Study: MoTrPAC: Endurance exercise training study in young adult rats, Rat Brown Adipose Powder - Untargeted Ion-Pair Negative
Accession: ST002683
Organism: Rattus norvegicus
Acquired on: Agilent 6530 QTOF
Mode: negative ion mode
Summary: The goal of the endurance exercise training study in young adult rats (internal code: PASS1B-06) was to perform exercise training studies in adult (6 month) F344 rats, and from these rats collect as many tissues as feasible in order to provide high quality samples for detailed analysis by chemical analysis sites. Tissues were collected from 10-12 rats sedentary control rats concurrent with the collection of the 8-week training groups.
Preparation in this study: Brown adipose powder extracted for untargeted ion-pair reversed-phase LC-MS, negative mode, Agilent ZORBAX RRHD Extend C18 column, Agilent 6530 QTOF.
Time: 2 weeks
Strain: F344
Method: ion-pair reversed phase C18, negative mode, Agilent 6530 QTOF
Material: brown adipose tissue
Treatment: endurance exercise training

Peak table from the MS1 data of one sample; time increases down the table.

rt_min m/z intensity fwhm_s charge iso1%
1.66 383.098 3.9e3 7 - -
1.66 352.021 2.7e3 12 - -
1.66 460.003 2.7e3 10 - -
1.66 474.140 2.6e3 8 - -
1.67 333.121 2.9e3 8 - -
1.67 337.956 2.1e3 11 - -
1.69 319.984 6.0e3 10 - -
1.69 401.986 2.8e3 15 - -
1.71 243.062 3.8e3 7 - -
1.71 286.983 2.3e3 14 - -
1.71 308.967 2.2e3 8 - -
1.72 245.031 3.6e3 7 - -
1.72 390.972 2.1e3 8 - -
1.74 193.023 3.4e3 8 - -
1.74 269.009 3.1e3 8 - -
1.74 440.043 2.3e3 4 - -
1.74 195.998 2.2e3 6 - -
1.74 491.025 2.2e3 8 - -
1.76 211.002 5.8e3 13 - -
1.76 282.053 5.3e3 6 - -
1.77 324.006 5.2e3 10 1 21
1.77 231.050 2.1e3 9 - -
1.79 406.009 5.5e3 10 - -
1.79 328.108 5.5e3 8 - -
1.79 311.046 4.5e3 9 - -
1.79 233.021 3.6e3 9 - -
1.79 408.005 3.4e3 11 - -
1.79 413.035 3.1e3 8 - -
1.79 482.082 2.5e3 6 - -
1.79 553.048 2.5e3 7 - -
1.79 491.015 2.2e3 10 - -
1.79 558.061 2.1e3 10 - -
1.79 486.013 2.1e3 11 - -
1.79 324.093 2.1e3 5 - -
1.81 395.063 6.9e3 8 1 24
1.81 488.012 5.5e3 9 1 22
1.81 559.069 4.5e3 7 - -
1.81 295.040 3.9e3 8 - -
1.81 495.037 3.6e3 8 1 43
1.81 552.043 3.4e3 10 - -
1.81 577.040 3.1e3 7 - -
1.81 286.104 2.9e3 10 - -
1.81 401.080 2.9e3 8 - -
1.81 484.091 2.8e3 6 - -
1.81 483.083 2.7e3 8 - -
1.81 476.059 2.6e3 10 - -
1.81 415.032 2.5e3 10 - -
1.81 566.096 2.4e3 6 - -
1.81 579.038 2.4e3 7 - -
1.81 659.042 2.3e3 9 1 52
1.82 477.065 7.1e3 8 1 24
1.82 470.040 6.6e3 10 1 23
1.82 312.050 4.1e3 10 - -
1.82 481.991 3.3e3 22 - -
1.82 571.020 2.7e3 10 - -
1.82 523.980 2.6e3 11 1 42
1.82 728.003 2.3e3 9 - -
1.84 388.036 1.1e4 11 1 17
1.84 563.998 4.0e3 9 1 33
1.84 546.025 3.9e3 9 - -
1.84 394.053 3.7e3 10 - -
1.84 646.001 3.6e3 14 - -
1.84 570.013 3.3e3 9 - -
1.84 641.072 2.8e3 8 - -
1.84 572.014 2.2e3 13 - -
1.86 464.021 3.7e3 11 - -
1.86 263.986 2.5e3 11 - -
1.86 506.005 2.4e3 11 - -
1.86 628.026 2.3e3 10 - -
1.87 61.989 3.1e3 24 - -
1.87 483.989 2.3e3 25 - -
1.89 656.951 2.8e3 11 - -
1.92 206.010 3.1e3 22 - -
1.92 632.957 2.7e3 17 - -
1.92 368.924 2.3e3 8 - -
1.92 662.990 2.3e3 15 - -
1.94 505.000 2.8e3 17 - -
1.94 564.985 2.6e3 15 - -
1.94 572.956 2.5e3 5 - -
1.96 392.966 6.2e3 19 1 20
1.96 516.956 4.3e3 17 - -
1.96 146.966 3.9e3 26 - -
1.96 598.959 2.7e3 18 - -
1.96 714.957 2.6e3 16 - -
1.96 494.942 2.4e3 18 - -
1.97 496.970 3.8e3 14 - -
1.97 340.995 3.2e3 18 - -
1.97 363.999 2.3e3 18 - -
1.99 456.997 7.5e3 17 1 22
1.99 539.000 6.3e3 18 - -
1.99 305.023 4.4e3 18 - -
1.99 422.999 4.1e3 18 - -
1.99 434.952 3.9e3 17 - -
1.99 560.989 2.5e3 12 - -
1.99 436.948 2.1e3 15 - -
2.01 574.953 4.7e3 18 - -
2.01 482.982 4.3e3 18 - -
2.01 498.981 4.3e3 17 - -
2.01 476.965 4.0e3 19 - -
2.01 580.984 3.5e3 16 - -
